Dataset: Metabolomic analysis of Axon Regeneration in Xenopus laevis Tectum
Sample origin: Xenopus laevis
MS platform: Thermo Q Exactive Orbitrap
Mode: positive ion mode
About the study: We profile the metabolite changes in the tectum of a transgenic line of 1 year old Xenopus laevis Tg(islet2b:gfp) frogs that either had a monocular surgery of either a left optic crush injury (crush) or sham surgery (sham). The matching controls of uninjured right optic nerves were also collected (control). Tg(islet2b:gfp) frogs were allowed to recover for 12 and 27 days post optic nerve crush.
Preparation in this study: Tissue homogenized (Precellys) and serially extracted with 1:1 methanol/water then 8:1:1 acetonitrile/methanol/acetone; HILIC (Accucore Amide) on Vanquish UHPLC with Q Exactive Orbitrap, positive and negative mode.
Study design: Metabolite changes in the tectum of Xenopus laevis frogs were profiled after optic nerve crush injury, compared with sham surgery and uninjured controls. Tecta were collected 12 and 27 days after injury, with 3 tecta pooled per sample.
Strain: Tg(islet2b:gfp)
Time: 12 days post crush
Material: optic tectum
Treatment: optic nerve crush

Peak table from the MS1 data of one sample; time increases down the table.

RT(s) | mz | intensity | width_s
126 | 258.2783 | 1.1e5 | 4
126 | 252.1434 | 1.0e5 | 3
126 | 220.0897 | 1.0e5 | 4
126 | 402.3717 | 1.0e5 | 5
126 | 174.0172 | 9.9e4 | 8
126 | 222.1693 | 9.9e4 | 4
126 | 312.3613 | 9.7e4 | 4
126 | 97.0763 | 9.6e4 | 5
126 | 842.4928 | 9.6e4 | 5
126 | 134.0960 | 9.6e4 | 6
126 | 106.0864 | 9.6e4 | 5
126 | 435.2185 | 9.4e4 | 5
126 | 449.3472 | 9.3e4 | 8
126 | 405.0519 | 9.2e4 | 5
126 | 158.1535 | 9.1e4 | 4
126 | 389.2494 | 9.1e4 | 5
126 | 615.3246 | 9.0e4 | 4
126 | 387.0858 | 8.8e4 | 6
126 | 570.4555 | 8.7e4 | 5
126 | 460.2739 | 8.7e4 | 4
126 | 614.4816 | 8.5e4 | 5
126 | 400.3043 | 8.5e4 | 4
126 | 438.3774 | 8.3e4 | 5
127 | 488.3564 | 3.9e5 | 4
127 | 67.5974 | 2.1e5 | 5
127 | 87.0919 | 1.7e5 | 4
127 | 72.4891 | 1.7e5 | 5
127 | 606.3671 | 1.6e5 | 5
127 | 333.3277 | 1.6e5 | 6
127 | 680.4400 | 1.4e5 | 5
127 | 556.4399 | 1.2e5 | 4
127 | 512.4139 | 1.1e5 | 5
127 | 786.4740 | 1.0e5 | 5
133 | 88.1125 | 1.1e6 | 4
133 | 79.9902 | 1.1e6 | 4
133 | 167.1539 | 9.8e5 | 4
133 | 261.1301 | 8.8e5 | 4
133 | 453.2082 | 8.7e5 | 4
133 | 256.1746 | 7.3e5 | 13
133 | 137.0649 | 6.9e5 | 4
133 | 217.1041 | 6.6e5 | 4
133 | 284.2058 | 6.2e5 | 13
133 | 205.0789 | 6.0e5 | 9
133 | 125.1072 | 5.1e5 | 12
133 | 321.1301 | 5.0e5 | 4
133 | 203.1750 | 4.9e5 | 4
133 | 300.3251 | 4.9e5 | 13
133 | 118.1226 | 4.6e5 | 4
133 | 100.1123 | 4.3e5 | 4
133 | 352.1812 | 4.3e5 | 9
133 | 118.0863 | 4.2e5 | 4
133 | 87.1002 | 3.9e5 | 4
133 | 81.0452 | 3.9e5 | 4
133 | 277.1041 | 3.8e5 | 4
133 | 95.0607 | 3.6e5 | 4
133 | 332.3412 | 3.5e5 | 8
133 | 273.1665 | 3.4e5 | 4
133 | 324.1500 | 3.4e5 | 9
133 | 123.0790 | 3.0e5 | 4
133 | 257.3023 | 3.0e5 | 14
133 | 345.2299 | 3.0e5 | 13
133 | 240.1798 | 2.8e5 | 9
133 | 132.1017 | 2.7e5 | 4
133 | 195.1223 | 2.6e5 | 4
133 | 116.1070 | 2.6e5 | 4
133 | 180.0586 | 2.6e5 | 4
133 | 103.0949 | 2.5e5 | 4
133 | 137.0586 | 2.5e5 | 4
133 | 212.1486 | 2.4e5 | 9
133 | 132.0030 | 2.2e5 | 4
133 | 69.0453 | 2.1e5 | 4
133 | 239.1481 | 2.1e5 | 13
133 | 133.0759 | 2.0e5 | 4
133 | 208.1174 | 2.0e5 | 9
133 | 674.3420 | 1.9e5 | 13
133 | 130.1588 | 1.8e5 | 13
133 | 198.0972 | 1.7e5 | 12
133 | 144.9818 | 1.6e5 | 4
133 | 284.3219 | 1.4e5 | 7
133 | 119.1179 | 1.4e5 | 4
133 | 233.0780 | 1.4e5 | 4
133 | 153.1383 | 1.4e5 | 4
133 | 215.1248 | 1.3e5 | 13
133 | 337.1453 | 1.3e5 | 4
133 | 120.0887 | 1.3e5 | 6
133 | 121.9743 | 1.3e5 | 5
133 | 313.3203 | 1.2e5 | 4
133 | 313.1978 | 1.2e5 | 4
133 | 332.3477 | 1.2e5 | 10
133 | 155.1441 | 1.2e5 | 4
133 | 421.3160 | 1.1e5 | 14
133 | 90.9770 | 1.1e5 | 8
133 | 333.3237 | 1.1e5 | 13
133 | 134.0960 | 1.0e5 | 13
133 | 329.2351 | 9.5e4 | 13
133 | 270.2784 | 9.0e4 | 13
133 | 562.3414 | 8.9e4 | 13
133 | 258.2783 | 8.9e4 | 13
133 | 251.1846 | 8.8e4 | 10
133 | 102.0552 | 8.7e4 | 4
133 | 97.0763 | 8.7e4 | 4
133 | 172.9794 | 8.5e4 | 6
133 | 332.4914 | 8.4e4 | 14
133 | 195.1487 | 8.4e4 | 13
136 | 333.3290 | 2.6e5 | 6
138 | 402.3716 | 1.3e5 | 8
138 | 146.0184 | 1.0e5 | 8
139 | 337.2394 | 1.1e6 | 13
139 | 316.2108 | 9.3e5 | 13
139 | 328.2318 | 5.3e5 | 13
139 | 177.0878 | 4.5e5 | 12
139 | 91.0544 | 4.0e5 | 6
139 | 318.2780 | 3.1e5 | 9
139 | 366.2910 | 2.4e5 | 13
139 | 330.3143 | 2.4e5 | 13
139 | 141.1382 | 2.3e5 | 12
139 | 698.4217 | 2.2e5 | 12
139 | 303.1404 | 2.0e5 | 7
139 | 83.0818 | 1.8e5 | 12
139 | 414.1463 | 1.5e5 | 12
139 | 91.0535 | 1.5e5 | 9
139 | 718.3681 | 1.5e5 | 12
139 | 342.2109 | 1.4e5 | 13
139 | 308.2421 | 1.4e5 | 13
139 | 319.1142 | 1.4e5 | 14
139 | 386.2371 | 1.3e5 | 13
139 | 300.2887 | 1.2e5 | 8
139 | 298.3457 | 1.2e5 | 8
139 | 320.2881 | 1.1e5 | 9
139 | 312.3613 | 1.1e5 | 8
139 | 478.2916 | 9.9e4 | 14
139 | 527.2727 | 9.1e4 | 8
139 | 389.3956 | 8.9e4 | 8
139 | 567.3470 | 8.9e4 | 13
140 | 353.1440 | 1.0e6 | 4
140 | 349.1820 | 7.3e5 | 8
140 | 437.2342 | 7.2e5 | 6
140 | 263.0880 | 6.8e5 | 6
140 | 569.3123 | 6.6e5 | 6
140 | 233.2005 | 6.4e5 | 6
140 | 657.3645 | 6.2e5 | 5
140 | 481.2603 | 6.1e5 | 6
140 | 701.3906 | 5.5e5 | 5
140 | 620.4347 | 5.0e5 | 8
140 | 298.1851 | 5.0e5 | 13
140 | 576.4085 | 4.7e5 | 8
140 | 532.3826 | 3.9e5 | 13
140 | 326.2161 | 3.8e5 | 5
140 | 610.3697 | 3.7e5 | 8
140 | 372.2579 | 3.5e5 | 12
140 | 478.3200 | 3.3e5 | 4
140 | 242.2833 | 3.1e5 | 6
140 | 139.1226 | 3.1e5 | 12
140 | 333.3278 | 3.0e5 | 6
140 | 460.3099 | 2.9e5 | 6
140 | 745.4168 | 2.8e5 | 5
140 | 416.2838 | 2.8e5 | 6
140 | 664.4607 | 2.7e5 | 8
140 | 654.3956 | 2.7e5 | 12
140 | 277.1131 | 2.7e5 | 6
140 | 708.4869 | 2.4e5 | 7
140 | 614.3418 | 2.0e5 | 4
140 | 358.2332 | 1.8e5 | 4
140 | 504.3360 | 1.7e5 | 5
140 | 548.3621 | 1.6e5 | 4
140 | 111.0917 | 1.5e5 | 12
140 | 272.2574 | 1.4e5 | 6
140 | 182.1899 | 1.4e5 | 13
140 | 592.3880 | 1.4e5 | 4
140 | 372.2420 | 1.4e5 | 5
140 | 474.2893 | 1.3e5 | 6
140 | 276.2677 | 1.2e5 | 6
140 | 636.4147 | 1.2e5 | 14
140 | 568.3405 | 1.1e5 | 13
140 | 537.3378 | 1.1e5 | 8
140 | 556.4397 | 1.1e5 | 5
140 | 493.3117 | 1.1e5 | 6
140 | 680.4405 | 1.1e5 | 7
140 | 213.2319 | 1.1e5 | 4
140 | 468.3879 | 1.1e5 | 6
140 | 434.2845 | 9.4e4 | 4
140 | 570.4556 | 9.1e4 | 6
140 | 606.3674 | 9.0e4 | 8
140 | 512.4140 | 8.8e4 | 13
140 | 518.3153 | 8.7e4 | 7
140 | 331.2079 | 8.7e4 | 5
140 | 385.2529 | 8.3e4 | 7
140 | 786.4731 | 8.2e4 | 8
141 | 526.4296 | 9.8e4 | 9
142 | 409.1820 | 1.0e6 | 6
142 | 365.1560 | 8.3e5 | 7
142 | 393.2080 | 8.1e5 | 9
142 | 541.2603 | 7.5e5 | 6
142 | 585.2864 | 7.4e5 | 6
142 | 497.2341 | 7.3e5 | 8
142 | 629.3124 | 7.3e5 | 8
142 | 673.3386 | 7.3e5 | 6
142 | 717.3646 | 7.0e5 | 7
142 | 87.0920 | 6.2e5 | 3
142 | 88.1124 | 6.0e5 | 6
